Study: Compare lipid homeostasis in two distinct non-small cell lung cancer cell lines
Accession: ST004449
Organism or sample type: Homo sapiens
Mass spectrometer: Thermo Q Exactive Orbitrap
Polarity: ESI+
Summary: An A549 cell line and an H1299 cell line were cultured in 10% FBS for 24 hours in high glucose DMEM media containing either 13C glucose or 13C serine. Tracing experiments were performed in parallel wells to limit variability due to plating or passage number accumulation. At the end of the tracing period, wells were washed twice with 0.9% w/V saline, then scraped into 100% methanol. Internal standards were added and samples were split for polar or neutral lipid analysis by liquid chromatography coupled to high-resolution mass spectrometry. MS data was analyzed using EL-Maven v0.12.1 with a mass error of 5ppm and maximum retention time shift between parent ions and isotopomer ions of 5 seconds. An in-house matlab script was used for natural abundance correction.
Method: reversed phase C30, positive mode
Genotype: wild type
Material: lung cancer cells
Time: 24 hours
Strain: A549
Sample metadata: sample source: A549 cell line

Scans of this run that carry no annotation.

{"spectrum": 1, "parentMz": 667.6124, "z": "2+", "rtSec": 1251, "mzs": [105.0698, 386.3413, 100.1119, 649.6495, 384.4015, 384.3261, 382.3878, 383.3934, 385.4048, 131.0858, 101.1153, 381.3828, 117.0699, 117.1386], "intensities": [100, 99, 76, 63, 45, 45, 37, 35, 30, 25, 24, 18, 17, 15]}

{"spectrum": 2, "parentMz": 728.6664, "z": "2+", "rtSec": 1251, "mzs": [384.3256, 386.3409, 401.3528, 105.0698, 131.0856, 117.0700, 355.2991, 665.5943, 647.6324, 403.3663, 145.1011, 60.0809, 159.1168, 383.3919], "intensities": [100, 56, 48, 45, 19, 13, 11, 9, 9, 8, 7, 6, 6, 5]}

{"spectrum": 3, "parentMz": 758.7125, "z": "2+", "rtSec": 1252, "mzs": [414.3726, 74.0963, 384.3259, 105.0698, 401.3518, 431.3990, 386.3409, 131.0854, 117.0697, 695.6448, 91.9920, 355.2985, 58.0653, 184.0732], "intensities": [100, 80, 66, 55, 37, 22, 17, 16, 13, 10, 10, 7, 7, 6]}

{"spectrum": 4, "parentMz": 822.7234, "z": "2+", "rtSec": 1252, "mzs": [184.0732, 185.0767, 86.0963], "intensities": [100, 13, 8]}

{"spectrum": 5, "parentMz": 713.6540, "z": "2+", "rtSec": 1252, "mzs": [414.3727, 105.0697, 384.3259, 386.3408, 401.3509, 431.3971, 387.3442, 131.0854, 412.3560, 117.0695, 122.0963, 355.3000, 145.1012, 403.3637], "intensities": [100, 63, 50, 24, 17, 13, 11, 10, 7, 7, 6, 5, 5, 5]}

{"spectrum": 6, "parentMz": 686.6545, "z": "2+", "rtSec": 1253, "mzs": [386.3409, 387.3443, 105.0697, 385.3289, 384.3254, 106.0731, 402.3546, 131.0855, 404.3706, 403.3672, 117.0696, 122.0963, 401.3505, 145.1012], "intensities": [100, 100, 83, 55, 37, 18, 17, 15, 15, 14, 12, 11, 10, 8]}

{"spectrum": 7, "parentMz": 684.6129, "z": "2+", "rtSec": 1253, "mzs": [385.3284, 384.3257, 648.6370, 382.3857, 383.3892, 105.0699, 100.1120, 401.3513, 131.0851, 402.3540, 117.0696, 384.3923, 386.3411, 101.1152], "intensities": [100, 74, 54, 49, 46, 46, 31, 25, 25, 23, 23, 21, 20, 19]}

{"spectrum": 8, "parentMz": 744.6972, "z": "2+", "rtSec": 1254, "mzs": [386.3412, 384.3256, 105.0697, 401.3514, 403.3690, 60.0809, 131.0852, 667.6105, 117.0697, 355.2979, 122.0963, 399.3357, 382.3086, 59.0604], "intensities": [100, 81, 53, 36, 21, 18, 12, 9, 9, 8, 8, 7, 7, 7]}

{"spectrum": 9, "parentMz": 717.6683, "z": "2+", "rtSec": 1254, "mzs": [105.0698, 384.3256, 387.3446, 401.3517, 386.3409, 385.3271, 417.3473, 372.3253, 382.3100, 131.0853, 122.0962, 117.0696, 399.3356, 400.3203], "intensities": [100, 91, 54, 46, 36, 36, 30, 23, 23, 22, 20, 19, 18, 15]}

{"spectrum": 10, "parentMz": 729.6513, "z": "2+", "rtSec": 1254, "mzs": [384.3255, 105.0698, 412.3557, 401.3524, 386.3414, 385.3280, 117.0698, 131.0856, 429.3807, 387.3440, 355.2979, 145.1011, 402.3532, 693.6234], "intensities": [100, 67, 56, 49, 47, 32, 25, 24, 23, 17, 15, 14, 13, 9]}

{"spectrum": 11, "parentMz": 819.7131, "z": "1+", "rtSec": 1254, "mzs": [184.0732, 86.0964, 185.0767, 124.9994], "intensities": [100, 6, 4, 3]}

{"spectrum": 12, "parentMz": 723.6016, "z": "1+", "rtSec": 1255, "mzs": [723.5986, 59.0493, 400.1096, 390.9042, 112.0173, 355.7756], "intensities": [100, 4, 4, 3, 3, 3]}

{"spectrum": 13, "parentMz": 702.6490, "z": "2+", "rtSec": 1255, "mzs": [385.3288, 384.3253, 105.0698, 402.3554, 401.3522, 131.0854, 358.3106, 117.0697, 356.3017, 666.6008, 355.2989, 145.1009, 375.3384, 106.0726], "intensities": [100, 91, 48, 43, 37, 27, 23, 19, 13, 12, 11, 9, 8, 6]}

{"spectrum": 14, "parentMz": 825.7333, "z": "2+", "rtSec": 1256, "mzs": [184.0732, 86.0964, 124.9997], "intensities": [100, 9, 3]}

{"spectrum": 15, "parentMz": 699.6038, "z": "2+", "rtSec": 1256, "mzs": [384.3253, 105.0697, 401.3517, 382.3100, 131.0852, 399.3364, 417.3447, 400.3574, 355.2982, 122.0962, 117.0695, 400.3141, 145.1007, 663.5796], "intensities": [100, 70, 36, 29, 28, 23, 22, 17, 17, 13, 13, 12, 11, 10]}

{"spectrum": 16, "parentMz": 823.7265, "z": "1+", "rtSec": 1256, "mzs": [184.0732, 86.0964, 185.0766, 125.0000], "intensities": [100, 8, 4, 4]}

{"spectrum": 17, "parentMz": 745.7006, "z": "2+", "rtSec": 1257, "mzs": [384.3258, 401.3522, 387.3452, 105.0697, 386.3404, 385.3279, 402.3578, 131.0850, 355.2981, 404.3725, 117.0696, 60.0808, 665.5952, 668.6169], "intensities": [100, 63, 58, 58, 55, 41, 24, 21, 18, 17, 15, 14, 14, 10]}

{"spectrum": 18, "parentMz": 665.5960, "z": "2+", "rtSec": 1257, "mzs": [383.3989, 381.3832, 100.1119, 647.6437, 364.3567, 366.3726, 117.1385, 83.0854, 384.3235], "intensities": [100, 100, 94, 73, 25, 24, 21, 7, 4]}

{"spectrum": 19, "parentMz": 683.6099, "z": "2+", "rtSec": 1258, "mzs": [384.3256, 647.6355, 382.3866, 100.1119, 383.3901, 381.3841, 401.3521, 105.0698, 131.0854, 101.1153, 117.0697, 365.3599, 366.3638, 355.2996], "intensities": [100, 96, 93, 66, 62, 43, 30, 30, 21, 20, 19, 19, 17, 15]}

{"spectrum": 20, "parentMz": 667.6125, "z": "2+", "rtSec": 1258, "mzs": [386.3406, 105.0698, 100.1120, 649.6506, 383.3931, 382.3859, 384.3267, 384.4021, 385.4067, 381.3841, 101.1154, 117.0696, 131.0853, 117.1385], "intensities": [100, 97, 71, 68, 51, 48, 48, 42, 30, 22, 21, 17, 14, 14]}

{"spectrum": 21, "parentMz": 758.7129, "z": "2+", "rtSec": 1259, "mzs": [414.3723, 74.0964, 384.3255, 105.0699, 401.3513, 431.3979, 386.3393, 131.0852, 117.0701, 355.2979, 696.2782, 412.3576, 429.2893, 695.6365], "intensities": [100, 88, 68, 49, 40, 21, 13, 12, 10, 8, 6, 6, 6, 6]}

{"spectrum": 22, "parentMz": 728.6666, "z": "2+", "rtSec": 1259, "mzs": [384.3255, 386.3415, 401.3517, 105.0696, 355.2971, 131.0854, 403.3672, 117.0697, 382.3853, 145.1012, 647.6337, 91.9983, 665.6010, 122.0964], "intensities": [100, 49, 43, 39, 14, 13, 11, 8, 8, 7, 7, 6, 6, 5]}

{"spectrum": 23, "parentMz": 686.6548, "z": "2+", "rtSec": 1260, "mzs": [387.3446, 386.3411, 105.0698, 385.3289, 384.3258, 402.3556, 404.3708, 131.0854, 106.0730, 403.3678, 117.0698, 122.0962, 401.3519, 356.3030], "intensities": [100, 96, 93, 50, 40, 18, 18, 17, 16, 15, 12, 10, 10, 9]}

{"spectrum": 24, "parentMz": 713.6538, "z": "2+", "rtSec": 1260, "mzs": [414.3723, 105.0698, 384.3258, 386.3416, 131.0853, 401.3517, 117.0697, 431.3983, 412.3570, 122.0962, 91.9976, 355.2965, 695.6427, 387.3443], "intensities": [100, 74, 66, 23, 15, 15, 14, 11, 10, 8, 7, 6, 6, 6]}

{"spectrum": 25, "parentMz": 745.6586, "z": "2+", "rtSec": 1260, "mzs": [384.3254, 401.3524, 105.0697, 387.3443, 386.3410, 385.3290, 402.3531, 404.3703, 665.5936, 60.0809, 131.0855, 355.2973, 403.3668, 117.0705], "intensities": [100, 64, 60, 58, 54, 47, 22, 20, 18, 17, 16, 14, 13, 12]}

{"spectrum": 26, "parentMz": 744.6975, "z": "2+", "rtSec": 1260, "mzs": [386.3411, 384.3253, 105.0698, 401.3516, 403.3675, 60.0809, 131.0855, 355.2975, 667.6113, 117.0696, 122.0962, 59.0605, 382.3106, 663.5758], "intensities": [100, 73, 52, 39, 21, 13, 12, 12, 11, 9, 8, 7, 7, 6]}

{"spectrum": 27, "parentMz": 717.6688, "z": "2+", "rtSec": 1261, "mzs": [384.3254, 105.0698, 387.3448, 386.3410, 385.3290, 401.3504, 372.3253, 417.3465, 399.3369, 131.0854, 117.0697, 382.3088, 355.3006, 122.0963], "intensities": [100, 95, 48, 38, 33, 32, 25, 24, 21, 20, 19, 19, 18, 18]}

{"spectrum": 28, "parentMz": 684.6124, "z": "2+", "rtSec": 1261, "mzs": [385.3287, 384.3262, 105.0696, 648.6379, 383.3909, 382.3847, 100.1117, 131.0856, 402.3575, 401.3507, 356.3021, 117.0700, 384.3924, 101.1153], "intensities": [100, 83, 61, 57, 52, 42, 39, 32, 28, 26, 21, 21, 20, 17]}

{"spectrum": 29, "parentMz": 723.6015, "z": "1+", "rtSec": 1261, "mzs": [723.5999, 91.9984, 59.0494, 660.6232, 551.3303, 213.9270, 144.0552, 59.0605, 115.0439, 105.0993], "intensities": [100, 4, 4, 3, 3, 2, 2, 2, 2, 2]}

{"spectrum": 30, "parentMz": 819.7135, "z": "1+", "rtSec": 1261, "mzs": [184.0733, 86.0963, 185.0763, 124.9996], "intensities": [100, 7, 5, 4]}

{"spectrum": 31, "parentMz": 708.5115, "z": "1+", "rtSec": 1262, "mzs": [495.2654, 551.3277, 439.2025, 607.3954, 383.1414, 552.4510, 381.3824, 355.4192, 538.2470, 271.7468, 50.0694, 57.0698], "intensities": [100, 61, 44, 34, 9, 5, 5, 5, 5, 5, 4, 3]}

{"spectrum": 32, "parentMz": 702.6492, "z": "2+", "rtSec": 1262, "mzs": [385.3288, 384.3253, 402.3553, 105.0697, 401.3523, 131.0853, 117.0697, 358.3096, 666.6002, 355.2982, 356.3022, 145.1009, 375.3369, 122.0963], "intensities": [100, 88, 48, 43, 39, 26, 23, 21, 15, 11, 10, 9, 8, 6]}

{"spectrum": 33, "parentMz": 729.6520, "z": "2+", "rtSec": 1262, "mzs": [384.3262, 105.0699, 412.3560, 386.3410, 401.3513, 131.0854, 385.3293, 117.0696, 429.3817, 355.2983, 145.1010, 402.3564, 387.3438, 403.3687], "intensities": [100, 72, 68, 51, 43, 36, 34, 28, 21, 19, 18, 16, 14, 10]}

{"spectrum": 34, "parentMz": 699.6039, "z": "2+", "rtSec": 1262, "mzs": [384.3252, 105.0698, 401.3504, 382.3094, 400.3652, 399.3353, 131.0856, 417.3477, 663.5763, 355.3004, 122.0961, 145.1011, 400.3134, 117.0692], "intensities": [100, 74, 30, 27, 25, 23, 23, 18, 13, 13, 12, 10, 9, 9]}

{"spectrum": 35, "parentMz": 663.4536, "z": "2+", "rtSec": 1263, "mzs": [495.2651, 381.3833, 439.2030, 100.1119, 551.3257, 645.6304, 383.1411, 364.3569, 117.1383, 607.3900, 57.0698, 215.0331, 671.3791, 356.1775], "intensities": [100, 71, 56, 43, 34, 24, 19, 15, 8, 7, 6, 6, 5, 5]}

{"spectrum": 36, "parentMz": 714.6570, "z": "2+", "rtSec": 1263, "mzs": [386.3412, 105.0698, 403.3678, 415.3745, 414.3729, 122.0963, 384.3248, 385.3304], "intensities": [100, 44, 16, 7, 7, 5, 4, 4]}

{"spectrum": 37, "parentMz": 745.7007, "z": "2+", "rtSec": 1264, "mzs": [384.3260, 387.3445, 105.0698, 401.3529, 385.3296, 386.3406, 402.3554, 404.3702, 355.2992, 131.0855, 117.0697, 403.3686, 665.5961, 122.0965], "intensities": [100, 60, 59, 57, 47, 44, 23, 18, 17, 17, 16, 14, 13, 11]}

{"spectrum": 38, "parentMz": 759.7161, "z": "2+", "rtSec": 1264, "mzs": [59.0605, 74.0963, 415.3766, 414.3703, 385.3298, 105.0700, 384.3261, 401.3519, 184.0736, 131.0857, 431.4009, 97.0761, 387.3425, 122.0965], "intensities": [100, 66, 52, 39, 37, 36, 35, 16, 12, 12, 11, 11, 11, 11]}

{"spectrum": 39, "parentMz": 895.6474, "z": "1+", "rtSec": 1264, "mzs": [195.0359, 116.9678, 384.3264, 401.3500, 134.9789, 360.3534, 619.5078, 92.0684, 229.7783, 356.0934], "intensities": [100, 43, 6, 5, 4, 4, 4, 4, 3, 3]}

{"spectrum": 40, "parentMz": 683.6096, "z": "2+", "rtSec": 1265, "mzs": [382.3864, 384.3257, 647.6346, 383.3894, 100.1120, 381.3831, 105.0697, 365.3596, 401.3519, 101.1153, 131.0855, 366.3646, 355.2992, 117.0698], "intensities": [100, 100, 95, 66, 63, 45, 32, 26, 26, 21, 20, 16, 15, 15]}

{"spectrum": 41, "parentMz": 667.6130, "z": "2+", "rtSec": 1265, "mzs": [386.3412, 105.0698, 100.1120, 649.6497, 384.3255, 382.3863, 384.4017, 383.3924, 385.4067, 381.3849, 131.0855, 101.1153, 117.0697, 117.1384], "intensities": [100, 80, 66, 50, 47, 42, 37, 33, 28, 20, 16, 15, 13, 10]}

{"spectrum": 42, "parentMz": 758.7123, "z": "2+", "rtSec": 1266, "mzs": [74.0964, 414.3724, 384.3253, 105.0698, 401.3530, 386.3407, 431.3979, 131.0853, 695.6429, 355.2986, 117.0698, 91.9921, 414.3185, 412.3584], "intensities": [100, 97, 72, 59, 33, 19, 19, 14, 11, 10, 9, 9, 8, 8]}

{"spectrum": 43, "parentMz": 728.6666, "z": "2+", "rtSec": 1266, "mzs": [384.3254, 401.3517, 105.0698, 386.3409, 131.0854, 355.2985, 117.0696, 665.5893, 367.2984, 647.6340, 145.1011, 122.0960, 403.3672, 414.3701], "intensities": [100, 48, 46, 46, 16, 15, 15, 9, 8, 8, 7, 6, 6, 5]}

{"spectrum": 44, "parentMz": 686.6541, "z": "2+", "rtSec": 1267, "mzs": [386.3412, 387.3445, 105.0698, 385.3286, 384.3255, 404.3702, 402.3551, 131.0852, 106.0731, 403.3671, 401.3521, 117.0695, 122.0963, 356.3016], "intensities": [100, 100, 93, 54, 37, 17, 16, 16, 15, 12, 11, 10, 10, 8]}

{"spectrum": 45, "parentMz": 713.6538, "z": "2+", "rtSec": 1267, "mzs": [414.3722, 105.0698, 384.3255, 386.3413, 401.3536, 131.0850, 355.2981, 117.0698, 122.0964, 431.3982, 412.3597, 367.2981, 695.6412, 143.0857], "intensities": [100, 57, 50, 21, 18, 16, 10, 10, 9, 8, 6, 6, 4, 4]}

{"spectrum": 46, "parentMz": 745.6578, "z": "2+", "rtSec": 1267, "mzs": [384.3254, 105.0698, 387.3451, 401.3521, 386.3399, 385.3290, 402.3555, 131.0854, 60.0809, 665.5943, 404.3701, 355.2998, 403.3684, 117.0696], "intensities": [100, 61, 55, 55, 49, 43, 22, 16, 15, 14, 12, 11, 10, 10]}

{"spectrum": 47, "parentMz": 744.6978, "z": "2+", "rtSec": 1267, "mzs": [386.3407, 384.3254, 105.0698, 401.3523, 403.3676, 60.0809, 131.0856, 355.2986, 117.0699, 59.0605, 122.0963, 382.3105, 667.6109, 399.3360], "intensities": [100, 73, 58, 38, 24, 16, 14, 9, 9, 9, 8, 8, 8, 6]}

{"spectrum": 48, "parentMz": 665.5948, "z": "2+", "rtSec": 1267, "mzs": [100.1120, 383.3989, 381.3834, 647.6438, 364.3560, 366.3721, 117.1385, 83.0854], "intensities": [100, 97, 97, 63, 22, 22, 19, 5]}

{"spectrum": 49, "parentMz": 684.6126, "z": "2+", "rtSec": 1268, "mzs": [385.3291, 384.3245, 648.6371, 105.0696, 383.3899, 382.3872, 100.1119, 402.3557, 131.0856, 117.0696, 386.3403, 384.3926, 401.3512, 356.3014], "intensities": [100, 76, 51, 47, 41, 39, 34, 30, 27, 24, 21, 16, 16, 15]}

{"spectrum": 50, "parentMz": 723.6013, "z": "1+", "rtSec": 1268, "mzs": [723.5996, 59.0606, 59.0491, 247.0461, 184.0088, 88.9841], "intensities": [100, 3, 2, 2, 2, 2]}

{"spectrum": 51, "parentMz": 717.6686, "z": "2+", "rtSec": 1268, "mzs": [105.0697, 384.3253, 387.3452, 386.3411, 401.3520, 385.3279, 417.3443, 382.3118, 131.0856, 372.3235, 122.0966, 399.3380, 117.0697, 355.2984], "intensities": [100, 93, 60, 41, 37, 32, 26, 23, 23, 22, 21, 21, 19, 16]}

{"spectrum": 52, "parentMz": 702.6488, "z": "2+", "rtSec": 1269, "mzs": [385.3288, 384.3254, 402.3553, 105.0698, 401.3521, 131.0854, 358.3098, 117.0697, 356.3018, 355.2998, 666.6013, 132.0889, 145.1008, 375.3384], "intensities": [100, 80, 42, 41, 36, 28, 22, 19, 15, 13, 10, 9, 9, 8]}

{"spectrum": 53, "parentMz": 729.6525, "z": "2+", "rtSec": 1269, "mzs": [384.3255, 105.0697, 386.3406, 401.3514, 412.3561, 385.3294, 117.0696, 429.3812, 131.0856, 402.3540, 145.1011, 383.3300, 387.3439, 355.2996], "intensities": [100, 59, 53, 49, 47, 29, 29, 26, 26, 13, 11, 11, 11, 10]}

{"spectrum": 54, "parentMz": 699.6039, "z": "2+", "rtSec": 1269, "mzs": [384.3253, 105.0697, 382.3098, 401.3529, 399.3362, 117.0697, 131.0853, 355.2981, 400.3583, 417.3467, 663.5683, 122.0963, 400.3149, 145.1006], "intensities": [100, 80, 43, 30, 30, 26, 23, 21, 20, 19, 13, 13, 11, 11]}

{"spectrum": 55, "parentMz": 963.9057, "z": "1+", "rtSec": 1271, "mzs": [381.3836, 645.6286, 100.1119, 364.3575, 117.1387], "intensities": [100, 76, 34, 21, 5]}

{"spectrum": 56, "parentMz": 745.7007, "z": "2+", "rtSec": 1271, "mzs": [384.3260, 401.3523, 387.3446, 385.3296, 105.0698, 386.3406, 131.0851, 355.2979, 402.3538, 404.3699, 117.0697, 60.0808, 106.0728, 665.5901], "intensities": [100, 62, 60, 48, 42, 41, 22, 19, 18, 16, 13, 11, 11, 10]}

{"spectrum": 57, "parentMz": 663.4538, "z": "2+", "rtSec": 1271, "mzs": [495.2656, 381.3829, 439.2030, 100.1119, 551.3281, 383.1390, 645.6266, 364.3577, 607.3906, 117.1390, 57.0701, 622.0018, 650.9329, 121.1601], "intensities": [100, 78, 56, 45, 41, 24, 24, 16, 12, 11, 8, 5, 5, 5]}

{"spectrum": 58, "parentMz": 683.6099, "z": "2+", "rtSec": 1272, "mzs": [382.3866, 647.6352, 384.3256, 100.1120, 383.3899, 381.3830, 105.0698, 401.3520, 365.3596, 131.0854, 101.1152, 366.3641, 117.0696, 355.2987], "intensities": [100, 97, 93, 67, 63, 45, 33, 30, 24, 21, 20, 16, 16, 15]}

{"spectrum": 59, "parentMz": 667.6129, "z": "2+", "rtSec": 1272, "mzs": [386.3412, 105.0698, 100.1120, 649.6518, 382.3865, 384.4021, 383.3925, 384.3261, 381.3831, 385.4066, 131.0854, 101.1154, 117.0699, 367.3735], "intensities": [100, 84, 59, 48, 42, 39, 36, 35, 27, 27, 22, 21, 17, 12]}

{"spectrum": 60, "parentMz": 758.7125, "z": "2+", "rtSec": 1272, "mzs": [414.3727, 74.0963, 384.3252, 105.0697, 401.3512, 431.3995, 386.3413, 131.0856, 58.0654, 355.3004, 412.3557, 184.0736, 95.7928, 695.6371], "intensities": [100, 83, 68, 45, 35, 22, 19, 13, 9, 8, 7, 6, 6, 6]}

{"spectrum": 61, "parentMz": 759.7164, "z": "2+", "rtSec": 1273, "mzs": [59.0605, 74.0964, 415.3787, 105.0698, 414.3720, 384.3250, 385.3297, 402.3563, 401.3490, 106.0732, 432.4008, 431.3976, 526.3541, 131.0853], "intensities": [100, 53, 45, 38, 38, 34, 33, 19, 18, 14, 12, 12, 9, 9]}

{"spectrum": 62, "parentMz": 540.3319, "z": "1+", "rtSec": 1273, "mzs": [120.8864, 310.3518, 169.2076, 256.1068, 214.8399, 167.0908], "intensities": [100, 99, 95, 90, 88, 84]}

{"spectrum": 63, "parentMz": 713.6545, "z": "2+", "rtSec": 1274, "mzs": [414.3723, 105.0698, 384.3255, 386.3414, 131.0855, 431.4003, 401.3519, 117.0696, 412.3558, 387.3461, 122.0964, 355.2987, 145.1014, 207.2874], "intensities": [100, 65, 57, 24, 18, 17, 17, 15, 11, 9, 7, 7, 4, 4]}

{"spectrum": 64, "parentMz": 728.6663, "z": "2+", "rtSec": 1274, "mzs": [384.3253, 401.3513, 386.3416, 105.0698, 131.0852, 117.0698, 355.2983, 647.6298, 665.5957, 384.2752, 367.2994, 122.0961, 382.3863, 145.1011], "intensities": [100, 39, 37, 36, 18, 15, 13, 10, 8, 7, 7, 6, 6, 6]}

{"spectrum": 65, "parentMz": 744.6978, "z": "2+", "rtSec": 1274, "mzs": [386.3412, 384.3253, 105.0697, 401.3518, 403.3674, 60.0810, 122.0963, 131.0855, 355.2985, 667.6093, 117.0697, 399.3369, 145.1012, 414.3719], "intensities": [100, 72, 50, 34, 24, 14, 11, 11, 10, 9, 8, 7, 7, 6]}

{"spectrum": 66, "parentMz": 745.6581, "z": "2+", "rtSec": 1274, "mzs": [384.3254, 105.0698, 387.3447, 401.3534, 386.3406, 385.3288, 402.3571, 665.5923, 355.2982, 131.0854, 117.0696, 60.0809, 122.0967, 403.3689], "intensities": [100, 55, 53, 51, 48, 44, 24, 15, 15, 14, 14, 13, 13, 12]}

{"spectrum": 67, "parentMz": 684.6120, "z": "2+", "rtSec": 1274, "mzs": [385.3287, 384.3263, 648.6371, 383.3884, 105.0697, 382.3855, 100.1119, 131.0852, 402.3557, 117.0700, 386.3412, 356.3003, 401.3524, 384.3915], "intensities": [100, 77, 67, 60, 56, 53, 34, 33, 32, 31, 25, 19, 19, 18]}

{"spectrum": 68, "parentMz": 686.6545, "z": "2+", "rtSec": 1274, "mzs": [387.3447, 386.3414, 105.0699, 385.3294, 384.3260, 402.3562, 106.0732, 404.3718, 131.0855, 117.0699, 403.3678, 401.3515, 122.0965, 356.3029], "intensities": [100, 97, 90, 55, 37, 21, 17, 15, 14, 14, 14, 11, 11, 7]}

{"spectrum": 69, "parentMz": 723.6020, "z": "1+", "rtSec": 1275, "mzs": [723.5992, 59.0493, 91.9911, 355.8647, 420.2363, 60.0809, 123.1640, 311.2656, 122.0575, 59.0606], "intensities": [100, 3, 3, 3, 2, 2, 2, 2, 2, 2]}

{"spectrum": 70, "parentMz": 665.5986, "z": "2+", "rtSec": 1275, "mzs": [100.1120, 381.3833, 383.3989, 647.6435, 364.3567, 366.3728, 117.1384, 83.0855, 384.3246], "intensities": [100, 95, 90, 62, 24, 23, 18, 5, 3]}

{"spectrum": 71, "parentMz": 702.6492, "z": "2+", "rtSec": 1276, "mzs": [385.3287, 384.3252, 402.3551, 105.0697, 401.3513, 131.0854, 358.3093, 117.0697, 356.3018, 666.6019, 355.2995, 145.1008, 122.0961, 106.0729], "intensities": [100, 87, 49, 41, 37, 29, 22, 20, 14, 13, 12, 11, 6, 6]}

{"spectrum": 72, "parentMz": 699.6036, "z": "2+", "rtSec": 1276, "mzs": [384.3258, 105.0698, 399.3366, 382.3084, 401.3508, 400.3578, 117.0697, 131.0854, 122.0964, 105.0002, 417.3459, 355.2979, 400.3135, 145.1013], "intensities": [100, 85, 33, 30, 28, 24, 22, 21, 21, 21, 18, 13, 13, 11]}

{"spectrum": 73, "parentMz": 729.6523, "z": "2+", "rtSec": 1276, "mzs": [384.3257, 105.0697, 401.3513, 412.3562, 386.3406, 429.3846, 117.0697, 385.3307, 131.0854, 387.3430, 402.3537, 145.1010, 383.3301, 355.3000], "intensities": [100, 61, 53, 50, 47, 32, 29, 28, 26, 15, 14, 12, 11, 11]}

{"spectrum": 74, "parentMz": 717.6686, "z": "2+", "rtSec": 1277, "mzs": [105.0698, 384.3253, 387.3445, 386.3410, 401.3524, 385.3289, 131.0852, 417.3473, 122.0965, 382.3111, 372.3274, 399.3388, 402.3536, 117.0699], "intensities": [100, 96, 57, 39, 39, 38, 25, 25, 24, 23, 21, 20, 18, 17]}

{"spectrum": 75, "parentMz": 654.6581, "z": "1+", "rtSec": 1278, "mzs": [264.2682, 282.2785, 252.2676, 268.2824, 265.2721, 274.3015, 266.2737, 272.2948], "intensities": [100, 12, 9, 8, 6, 5, 5, 4]}

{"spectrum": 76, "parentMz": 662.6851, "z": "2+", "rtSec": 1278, "mzs": [264.2681, 274.3017, 272.2951, 276.3087, 270.2882, 282.2792, 273.2979, 292.3129, 262.3016, 252.2686, 275.3043, 290.3043, 294.3193, 260.2941], "intensities": [100, 68, 67, 61, 29, 12, 11, 9, 9, 9, 8, 8, 8, 6]}

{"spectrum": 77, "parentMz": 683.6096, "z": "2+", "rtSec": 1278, "mzs": [382.3865, 384.3254, 647.6348, 100.1120, 383.3901, 381.3835, 105.0698, 401.3518, 131.0854, 365.3599, 101.1153, 117.0699, 366.3636, 355.2994], "intensities": [100, 98, 95, 77, 65, 45, 37, 32, 23, 22, 21, 18, 16, 16]}

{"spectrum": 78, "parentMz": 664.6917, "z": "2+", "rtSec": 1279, "mzs": [264.2683, 274.3018, 276.3086, 272.2957, 278.3152, 496.2675, 382.3869, 282.2787, 440.2051, 292.3117, 100.1119, 252.2689, 495.2675, 270.2885], "intensities": [100, 69, 51, 40, 21, 20, 19, 14, 13, 12, 12, 12, 11, 11]}

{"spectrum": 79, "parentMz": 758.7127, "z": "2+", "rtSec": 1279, "mzs": [414.3720, 74.0964, 384.3255, 105.0697, 401.3528, 431.3965, 386.3394, 131.0855, 403.3660, 58.0653, 695.6396, 117.0700, 355.2993, 122.0961], "intensities": [100, 82, 75, 56, 39, 19, 18, 12, 8, 8, 7, 7, 7, 6]}

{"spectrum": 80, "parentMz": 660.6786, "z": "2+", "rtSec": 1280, "mzs": [274.3017, 272.2950, 264.2683, 270.2885, 290.3046, 268.2821, 276.3081, 262.3008, 282.2789, 292.3136, 260.2952, 252.2673, 265.2722, 288.2987], "intensities": [100, 87, 78, 47, 16, 14, 12, 11, 10, 10, 8, 6, 6, 6]}

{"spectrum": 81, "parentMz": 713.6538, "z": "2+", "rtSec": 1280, "mzs": [414.3724, 105.0698, 384.3258, 401.3504, 386.3420, 431.3973, 122.0962, 131.0854, 117.0695, 355.2987, 387.3445, 412.3578, 120.8168, 513.6186], "intensities": [100, 65, 55, 21, 18, 16, 12, 9, 8, 8, 7, 7, 4, 4]}

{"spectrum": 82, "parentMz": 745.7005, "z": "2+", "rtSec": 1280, "mzs": [384.3255, 401.3530, 387.3443, 105.0698, 386.3410, 385.3294, 355.2994, 131.0858, 404.3705, 105.0003, 665.5941, 60.0808, 117.0701, 402.3543], "intensities": [100, 58, 54, 46, 45, 38, 19, 15, 15, 15, 14, 14, 14, 14]}

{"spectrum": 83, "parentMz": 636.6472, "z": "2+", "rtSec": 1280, "mzs": [264.2684, 252.2681, 282.2792, 268.2817, 266.2774, 265.2711, 59.0492], "intensities": [100, 9, 9, 6, 5, 5, 4]}

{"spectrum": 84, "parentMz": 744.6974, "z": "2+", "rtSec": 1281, "mzs": [386.3412, 384.3254, 105.0698, 401.3518, 105.0004, 403.3683, 60.0809, 71.0854, 131.0852, 355.3010, 667.6121, 57.0701, 59.0605, 85.1010], "intensities": [100, 68, 56, 41, 28, 24, 16, 12, 12, 12, 11, 10, 9, 9]}

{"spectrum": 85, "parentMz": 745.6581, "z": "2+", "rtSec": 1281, "mzs": [384.3256, 401.3532, 387.3444, 105.0698, 386.3398, 385.3276, 105.0004, 131.0852, 665.5952, 402.3557, 60.0809, 404.3709, 355.2982, 57.0700], "intensities": [100, 54, 53, 53, 42, 41, 40, 22, 19, 18, 14, 13, 13, 13]}

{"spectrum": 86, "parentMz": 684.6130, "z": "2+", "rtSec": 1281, "mzs": [385.3298, 384.3260, 648.6395, 105.0698, 383.3897, 382.3860, 100.1118, 402.3540, 131.0856, 117.0697, 386.3408, 401.3511, 384.3943, 381.3834], "intensities": [100, 98, 71, 62, 58, 45, 43, 40, 36, 29, 24, 24, 21, 19]}

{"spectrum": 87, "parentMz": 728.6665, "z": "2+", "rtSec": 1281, "mzs": [384.3259, 401.3523, 105.0697, 386.3405, 117.0697, 131.0853, 665.5940, 355.2984, 145.1013, 647.6406, 122.0963, 384.3731, 403.3676, 367.2974], "intensities": [100, 40, 38, 37, 16, 13, 12, 10, 10, 8, 7, 7, 6, 5]}

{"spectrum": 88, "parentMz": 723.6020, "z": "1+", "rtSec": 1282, "mzs": [723.6000, 59.0494, 91.9916, 717.2983, 549.9454, 625.3388, 416.1396, 701.4175, 151.8978, 354.7985], "intensities": [100, 3, 3, 2, 2, 2, 2, 2, 2, 2]}

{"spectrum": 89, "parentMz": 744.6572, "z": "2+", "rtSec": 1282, "mzs": [386.3412, 384.3259, 105.0004, 105.0698, 401.3521, 403.3684, 71.0855, 57.0702, 60.0810, 131.0855, 85.1012, 122.0966, 667.6107, 59.0605], "intensities": [100, 78, 57, 49, 37, 24, 19, 17, 16, 15, 14, 10, 9, 9]}

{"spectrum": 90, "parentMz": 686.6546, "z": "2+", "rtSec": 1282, "mzs": [387.3446, 105.0698, 386.3412, 385.3289, 384.3256, 106.0732, 131.0853, 402.3553, 404.3707, 403.3673, 401.3525, 117.0699, 122.0963, 356.3005], "intensities": [100, 90, 87, 51, 36, 17, 17, 15, 14, 14, 13, 10, 10, 8]}

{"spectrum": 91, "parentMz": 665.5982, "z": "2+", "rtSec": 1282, "mzs": [383.3990, 381.3835, 100.1120, 647.6440, 364.3566, 366.3723, 117.1385, 83.0857, 384.3271], "intensities": [100, 96, 93, 69, 26, 25, 23, 5, 4]}
